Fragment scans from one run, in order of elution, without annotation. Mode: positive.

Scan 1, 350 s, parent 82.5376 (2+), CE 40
[50.5165,1]
[55.0548,19]
[62.0243,47]
[62.5250,8]
[63.0230,5]
[71.0296,100]
[71.5302,19]
[72.0282,14]
[78.0375,1]
[80.0348,3]
[82.5374,2]
[100.0245,13]
[101.0258,2]
[102.0210,1]

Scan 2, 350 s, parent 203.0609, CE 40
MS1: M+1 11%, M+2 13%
[58.9981,18]
[60.9511,27]
[78.9615,73]
[99.0291,14]
[101.9773,56]
[117.0400,25]
[119.0551,13]
[119.9875,100]
[137.9983,31]
[139.0181,19]
[157.0395,21]
[162.0335,18]
[180.0442,15]
[192.9861,21]

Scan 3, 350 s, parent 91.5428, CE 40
[62.0240,21]
[65.0389,65]
[71.0295,59]
[73.0470,82]
[82.0140,100]

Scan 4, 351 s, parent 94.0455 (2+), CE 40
[50.5164,2]
[53.0191,2]
[62.0243,65]
[62.5249,11]
[63.0230,9]
[71.0295,100]
[71.5302,20]
[72.0282,15]
[73.5322,2]
[78.0373,2]
[80.0347,2]
[82.0141,11]
[82.5375,3]
[100.0244,9]

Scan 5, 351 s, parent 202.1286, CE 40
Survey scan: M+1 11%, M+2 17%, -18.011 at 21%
[58.9982,19]
[78.9613,15]
[99.0292,12]
[100.0240,12]
[101.9770,18]
[117.0397,23]
[118.0646,11]
[118.9908,11]
[119.0547,15]
[119.0726,12]
[119.9877,30]
[137.9996,9]
[156.0384,100]
[157.0705,10]

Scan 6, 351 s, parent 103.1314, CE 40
[58.0658,1]
[60.0812,6]
[61.0847,6]
[62.0243,40]
[71.0295,100]
[72.0285,3]
[80.0349,7]
[82.0141,33]
[83.0149,4]
[84.0115,2]
[100.0245,36]
[101.0252,4]
[103.1315,18]

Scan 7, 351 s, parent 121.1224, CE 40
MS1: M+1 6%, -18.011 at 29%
[79.0547,37]
[84.9055,21]
[93.0701,100]
[103.0550,22]

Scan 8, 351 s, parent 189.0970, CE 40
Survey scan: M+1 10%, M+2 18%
[68.9826,51]
[69.9835,6]
[86.9930,100]
[87.9939,12]
[90.0173,3]
[105.0034,74]
[106.0043,8]
[123.0138,5]
[123.9915,2]
[129.0200,2]
[129.0402,3]
[147.0499,33]
[148.0509,6]
[165.0602,6]

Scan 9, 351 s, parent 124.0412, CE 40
[82.0135,16]
[83.0153,63]
[84.0114,63]
[97.0950,6]
[100.0246,18]
[101.0256,86]
[102.0220,100]
[106.0730,19]
[107.0795,14]
[119.0183,9]
[119.0360,14]
[120.0327,18]
[124.0392,35]

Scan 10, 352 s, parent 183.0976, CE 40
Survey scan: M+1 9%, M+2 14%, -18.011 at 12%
[58.9983,43]
[82.0141,65]
[99.0292,31]
[100.0244,78]
[101.9770,21]
[105.0336,100]
[113.9636,56]
[117.0396,62]
[118.0354,15]
[118.9913,15]
[119.0552,27]
[119.9876,42]
[140.0554,26]
[141.9585,17]

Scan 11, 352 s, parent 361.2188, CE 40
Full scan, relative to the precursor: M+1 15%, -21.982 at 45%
[303.0647,1]
[361.2186,100]

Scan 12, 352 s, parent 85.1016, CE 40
[58.0659,57]
[69.0341,80]
[69.0703,100]
[74.9470,42]

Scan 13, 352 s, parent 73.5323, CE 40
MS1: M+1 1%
[50.4568,1]
[50.5170,1]
[50.9555,1]
[55.0546,7]
[56.0500,3]
[57.0339,2]
[62.0243,39]
[62.5249,5]
[63.0231,3]
[71.0295,100]
[71.5301,15]
[72.0279,9]

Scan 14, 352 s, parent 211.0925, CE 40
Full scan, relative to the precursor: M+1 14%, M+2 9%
[68.9827,48]
[82.0140,20]
[86.9930,67]
[87.9936,7]
[100.0248,13]
[105.0035,41]
[110.0088,38]
[128.0192,100]
[129.0210,13]
[146.0289,7]
[147.0501,56]
[148.0515,7]
[165.0594,11]
[170.0659,11]

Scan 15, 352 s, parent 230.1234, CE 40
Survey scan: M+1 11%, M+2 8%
[68.9827,59]
[82.0142,15]
[86.9931,100]
[88.0756,9]
[105.0035,57]
[106.0044,8]
[110.0093,17]
[128.0192,44]
[129.0410,13]
[147.0498,88]
[148.0509,9]
[164.9901,11]
[165.0613,13]
[170.0668,16]

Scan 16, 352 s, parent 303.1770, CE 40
[98.9774,3]
[154.9670,3]
[162.9923,3]
[172.9783,8]
[190.9881,10]
[200.9724,20]
[201.9750,6]
[218.9833,51]
[219.9853,11]
[237.9721,5]
[243.0194,3]
[261.0302,15]
[262.0309,3]
[303.1768,100]

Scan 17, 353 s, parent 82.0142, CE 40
[53.0190,1]
[55.0548,17]
[62.0243,49]
[71.0295,100]
[80.0346,3]
[82.0141,13]

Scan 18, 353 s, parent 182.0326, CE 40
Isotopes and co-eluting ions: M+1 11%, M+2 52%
[58.9539,21]
[58.9983,29]
[82.0140,53]
[99.0291,17]
[99.9801,49]
[100.0244,61]
[105.0335,62]
[113.9638,45]
[117.0397,41]
[117.9905,100]
[118.9914,13]
[119.0551,24]
[136.0007,26]
[140.0553,21]

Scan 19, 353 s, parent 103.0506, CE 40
[53.0195,2]
[58.0656,2]
[60.0813,8]
[61.0785,1]
[61.0846,8]
[62.0243,37]
[71.0295,100]
[80.0351,8]
[82.0141,30]
[83.0154,3]
[95.0494,2]
[100.0246,35]
[101.0255,4]
[103.0544,6]

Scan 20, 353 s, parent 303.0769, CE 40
[116.9884,6]
[144.9830,7]
[154.9671,7]
[162.9933,6]
[172.9782,14]
[190.9885,17]
[200.9735,36]
[201.9754,7]
[218.9832,100]
[219.9864,19]
[237.9722,9]
[243.0189,7]
[261.0294,26]
[262.0335,7]

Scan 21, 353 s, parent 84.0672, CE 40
[53.0029,9]
[53.9983,3]
[55.0548,4]
[56.0501,6]
[56.0583,8]
[63.0230,45]
[67.0549,2]
[72.0283,100]
[81.0338,4]

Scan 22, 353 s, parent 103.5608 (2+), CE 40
[60.0812,9]
[61.0845,9]
[62.0243,34]
[62.5248,5]
[71.0295,100]
[71.5302,22]
[72.0281,16]
[80.0348,9]
[80.5352,4]
[82.0141,27]
[100.0244,37]
[101.0257,5]
[102.0223,5]
[118.0350,5]

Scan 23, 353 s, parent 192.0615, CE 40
[68.9827,19]
[82.0141,25]
[86.9929,14]
[88.9901,8]
[100.0244,16]
[110.0087,41]
[128.0191,100]
[129.0208,17]
[146.0281,7]
[147.0497,7]
[150.0264,4]
[151.0353,4]
[170.0649,8]
[182.9557,6]

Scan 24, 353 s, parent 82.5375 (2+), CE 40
[55.0547,30]
[62.0243,41]
[62.5250,7]
[63.0229,5]
[71.0295,100]
[71.5301,19]
[72.0282,12]
[78.0372,1]
[80.0348,4]
[82.5374,3]
[100.0244,12]
[101.0254,2]
[102.0226,1]
[118.0350,2]

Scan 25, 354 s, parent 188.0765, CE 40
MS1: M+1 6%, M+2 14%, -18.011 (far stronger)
[68.9826,52]
[86.9930,100]
[88.0218,3]
[100.0245,4]
[105.0034,74]
[110.0091,5]
[118.0654,3]
[123.0141,4]
[128.0190,12]
[129.0404,4]
[146.0306,6]
[146.0602,11]
[147.0499,41]
[165.0622,6]

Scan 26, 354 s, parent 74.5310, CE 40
[50.2964,7]
[56.0501,26]
[57.0340,14]
[58.0294,11]
[58.8683,7]
[62.5251,44]
[63.0228,41]
[71.0297,16]
[71.5301,96]
[72.0283,100]

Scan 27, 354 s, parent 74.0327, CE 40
[56.0500,5]
[58.0293,1]
[62.0243,33]
[62.5248,6]
[63.0232,6]
[71.0295,100]
[71.5301,20]
[72.0283,15]

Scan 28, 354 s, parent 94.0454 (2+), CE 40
[50.5164,2]
[53.0191,2]
[62.0243,62]
[62.5249,11]
[63.0230,8]
[71.0295,100]
[71.5302,19]
[72.0282,16]
[73.5321,2]
[78.0374,2]
[80.0347,3]
[82.0141,11]
[82.5373,3]
[100.0245,8]

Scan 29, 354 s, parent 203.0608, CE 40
[58.9985,14]
[60.9511,22]
[78.9615,52]
[96.9721,11]
[99.0293,11]
[101.9773,45]
[117.0395,21]
[119.9877,100]
[137.9979,29]
[139.0187,19]
[143.0039,12]
[157.0401,17]
[162.0345,13]
[180.0456,13]

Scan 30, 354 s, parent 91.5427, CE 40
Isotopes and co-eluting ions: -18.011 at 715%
[50.9394,28]
[65.0392,100]
[71.0295,43]
[73.0477,55]
[82.0144,90]

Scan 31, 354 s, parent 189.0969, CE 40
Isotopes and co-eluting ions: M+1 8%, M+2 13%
[68.9826,54]
[69.9834,6]
[86.9930,100]
[87.9939,11]
[105.0034,78]
[106.0044,8]
[123.0135,5]
[123.9915,3]
[129.0199,2]
[129.0400,3]
[147.0499,36]
[148.0514,7]
[149.0234,2]
[165.0616,6]

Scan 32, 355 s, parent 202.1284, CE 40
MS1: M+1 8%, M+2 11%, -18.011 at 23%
[58.9983,20]
[78.9615,23]
[82.0141,9]
[99.0294,12]
[101.9772,17]
[117.0394,21]
[118.0646,12]
[118.9913,12]
[119.0550,13]
[119.0729,11]
[119.9877,33]
[137.9986,10]
[156.0385,100]
[157.0676,9]

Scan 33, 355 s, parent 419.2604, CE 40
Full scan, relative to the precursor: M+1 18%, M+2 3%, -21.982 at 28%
[418.9981,1]
[419.2606,100]
[419.4634,1]

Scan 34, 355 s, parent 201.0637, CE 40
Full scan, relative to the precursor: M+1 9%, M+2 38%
[58.9539,22]
[58.9982,16]
[76.9644,56]
[99.0297,11]
[99.9801,50]
[117.0396,19]
[117.9906,88]
[118.0650,13]
[119.0715,13]
[136.0009,27]
[137.0214,16]
[155.0430,25]
[156.0385,100]
[160.0386,12]

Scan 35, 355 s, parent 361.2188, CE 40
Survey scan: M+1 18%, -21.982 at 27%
[361.2185,100]
[361.4259,1]

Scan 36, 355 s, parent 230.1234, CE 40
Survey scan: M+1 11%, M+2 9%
[68.9825,47]
[82.0136,8]
[86.9930,100]
[87.9938,13]
[100.0234,7]
[105.0037,56]
[110.0089,22]
[123.9912,8]
[128.0195,47]
[129.0398,12]
[147.0499,91]
[148.0509,13]
[165.0617,11]
[170.0660,19]

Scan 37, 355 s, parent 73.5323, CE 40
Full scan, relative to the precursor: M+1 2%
[50.9165,2]
[55.0546,9]
[56.0501,7]
[56.0572,2]
[57.0340,2]
[62.0244,42]
[62.5251,7]
[63.0231,4]
[63.1311,2]
[71.0295,100]
[71.5302,18]
[72.0282,13]

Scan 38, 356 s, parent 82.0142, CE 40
[53.0027,1]
[53.0195,1]
[55.0548,29]
[62.0243,46]
[71.0295,100]
[80.0349,3]
[82.0141,11]

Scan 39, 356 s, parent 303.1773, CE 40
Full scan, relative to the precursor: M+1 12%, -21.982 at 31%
[88.0217,1]
[91.0547,1]
[154.9685,1]
[172.9782,2]
[182.9643,1]
[190.9898,3]
[200.9733,7]
[201.9725,1]
[218.9830,20]
[219.9844,4]
[237.9724,2]
[243.0197,1]
[261.0297,6]
[303.1776,100]

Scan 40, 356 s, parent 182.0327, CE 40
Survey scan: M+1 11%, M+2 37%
[58.9539,24]
[58.9984,30]
[82.0141,41]
[97.9688,14]
[99.0294,17]
[99.9801,53]
[100.0245,53]
[105.0335,62]
[113.9636,47]
[117.0397,35]
[117.9905,100]
[119.0549,20]
[136.0007,28]
[140.0552,21]

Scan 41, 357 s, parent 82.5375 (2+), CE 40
[50.5170,2]
[53.0391,1]
[55.0547,41]
[62.0243,35]
[62.5250,7]
[63.0229,4]
[71.0295,100]
[71.5302,18]
[72.0281,12]
[80.0347,4]
[82.5373,2]
[100.0245,12]
[101.0254,1]
[118.0351,1]

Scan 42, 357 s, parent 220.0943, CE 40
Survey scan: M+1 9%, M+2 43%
[58.9539,20]
[76.9643,100]
[77.9655,10]
[94.9748,13]
[99.9798,27]
[117.9904,64]
[118.9911,7]
[136.0011,18]
[137.0005,10]
[137.0216,48]
[155.0320,37]
[160.0374,18]
[178.0486,19]
[205.1587,15]

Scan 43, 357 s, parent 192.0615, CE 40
[68.9825,24]
[82.0142,27]
[86.9932,12]
[88.9907,5]
[100.0246,19]
[110.0087,39]
[111.0088,6]
[128.0190,100]
[128.0402,6]
[129.0201,13]
[131.9305,5]
[146.0297,7]
[147.0509,5]
[170.0666,7]

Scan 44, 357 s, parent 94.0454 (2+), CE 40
[50.5163,2]
[53.0191,1]
[62.0243,61]
[62.5250,11]
[63.0229,8]
[71.0295,100]
[71.5301,19]
[72.0282,14]
[73.5323,2]
[78.0372,2]
[80.0348,3]
[82.0141,9]
[82.5373,3]
[100.0245,8]

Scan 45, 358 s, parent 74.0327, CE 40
[56.0502,10]
[57.0341,5]
[62.0242,35]
[62.5248,7]
[63.0230,5]
[71.0295,100]
[71.5302,17]
[72.0282,14]
[72.0450,2]

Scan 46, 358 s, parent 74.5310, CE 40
[56.0500,59]
[57.0340,19]
[58.0293,19]
[62.5247,20]
[63.0230,21]
[71.5302,100]
[72.0283,72]

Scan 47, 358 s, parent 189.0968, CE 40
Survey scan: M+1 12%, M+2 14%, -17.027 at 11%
[68.9826,52]
[69.9834,7]
[86.9930,100]
[87.9938,12]
[105.0034,75]
[106.0045,10]
[123.0129,5]
[123.9908,4]
[129.0215,2]
[129.0403,3]
[147.0499,34]
[148.0514,5]
[149.0231,4]
[165.0604,4]

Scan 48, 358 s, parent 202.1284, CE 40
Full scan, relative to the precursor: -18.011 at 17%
[58.9983,13]
[60.9510,7]
[78.9616,16]
[99.0298,8]
[100.0242,8]
[101.9770,13]
[117.0398,15]
[118.0648,11]
[119.0552,10]
[119.0729,10]
[119.9876,23]
[137.9988,10]
[156.0385,100]
[157.0709,8]

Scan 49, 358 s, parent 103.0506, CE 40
[58.0658,3]
[60.0447,3]
[60.0812,19]
[61.0780,3]
[61.0845,19]
[62.0243,38]
[71.0295,100]
[80.0348,9]
[82.0141,33]
[83.0149,3]
[83.0399,1]
[95.0494,2]
[100.0246,35]
[101.0258,5]

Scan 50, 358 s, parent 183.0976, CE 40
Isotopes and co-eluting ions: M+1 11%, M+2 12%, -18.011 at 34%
[56.9428,17]
[58.9983,45]
[82.0142,71]
[97.9690,20]
[99.0292,31]
[100.0244,76]
[101.9774,28]
[105.0337,100]
[113.9637,91]
[117.0395,62]
[119.0546,29]
[119.9877,53]
[140.0552,28]
[141.9579,24]

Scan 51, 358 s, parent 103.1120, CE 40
[58.0657,5]
[60.0813,26]
[61.0486,2]
[61.0781,3]
[61.0845,26]
[61.9357,2]
[62.0243,36]
[71.0295,100]
[80.0344,12]
[82.0141,36]
[83.0149,4]
[95.0495,2]
[100.0245,37]
[101.0254,6]

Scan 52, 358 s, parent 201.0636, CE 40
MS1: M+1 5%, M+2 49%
[58.9539,21]
[58.9983,15]
[76.9642,47]
[99.0293,11]
[99.9800,45]
[117.0399,19]
[117.9905,82]
[118.0651,12]
[119.0722,11]
[136.0007,26]
[137.0219,14]
[155.0478,27]
[156.0383,100]
[160.0374,11]

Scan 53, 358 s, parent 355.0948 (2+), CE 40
[59.0496,15]
[73.0470,11]
[75.0264,9]
[87.0265,8]
[89.0601,69]
[91.0546,35]
[114.0371,57]
[147.1010,27]
[160.0421,100]
[190.0720,9]
[205.1438,9]
[287.1077,21]
[339.2391,32]
[375.0800,10]

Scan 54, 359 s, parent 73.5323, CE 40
[55.0549,14]
[56.0449,4]
[56.0499,21]
[60.3645,4]
[62.0243,38]
[71.0295,100]
[71.5302,19]
[72.0287,13]

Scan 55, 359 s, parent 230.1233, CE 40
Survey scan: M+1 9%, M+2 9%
[68.9826,45]
[82.0138,22]
[86.9928,90]
[100.0246,15]
[105.0038,63]
[110.0068,15]
[128.0183,37]
[147.0500,71]
[153.0395,20]
[163.0240,28]
[181.0343,100]
[182.0362,21]
[199.0446,31]
[204.0498,60]

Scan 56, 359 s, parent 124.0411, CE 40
[81.0702,11]
[82.0140,11]
[83.0152,58]
[84.0114,48]
[100.0250,15]
[101.0258,78]
[102.0223,100]
[106.0731,31]
[107.0794,23]
[119.0363,21]
[120.0314,10]
[124.0393,52]

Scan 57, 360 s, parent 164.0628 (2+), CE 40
[69.0451,25]
[82.0142,75]
[98.0715,30]
[99.0301,15]
[100.0245,100]
[115.5182,16]
[117.0400,37]
[118.0350,15]
[124.5238,69]
[125.0249,18]
[136.0631,20]
[138.0770,19]
[181.0342,35]
[204.0501,23]

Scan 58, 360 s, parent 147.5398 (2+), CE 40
[65.0390,37]
[93.0336,23]
[101.5212,4]
[104.0104,3]
[110.5271,8]
[111.0440,10]
[113.0158,6]
[115.5186,6]
[121.0272,100]
[124.5239,31]
[125.0242,7]
[125.5235,4]
[130.0860,6]
[133.5282,4]

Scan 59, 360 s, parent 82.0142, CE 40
[53.0027,2]
[53.0195,1]
[53.0390,3]
[55.0548,69]
[62.0243,41]
[71.0295,100]
[80.0354,5]
[80.0579,3]
[82.0140,11]

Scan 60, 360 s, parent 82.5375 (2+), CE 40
[53.0028,3]
[53.0392,3]
[55.0548,92]
[62.0243,37]
[62.5251,5]
[63.0232,4]
[71.0295,100]
[71.5303,19]
[72.0281,12]
[78.0372,2]
[80.0348,4]
[80.0580,3]
[82.5375,2]
[100.0245,12]

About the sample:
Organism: Homo sapiens
Acquired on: Thermo Orbitrap Exploris 120
Sample: material: whole blood; method: positive ion mode, C18; chromatography: Reversed phase; ACQUITY UPLC BEH C18 (100 x 2.1mm,1.7um)
Dataset: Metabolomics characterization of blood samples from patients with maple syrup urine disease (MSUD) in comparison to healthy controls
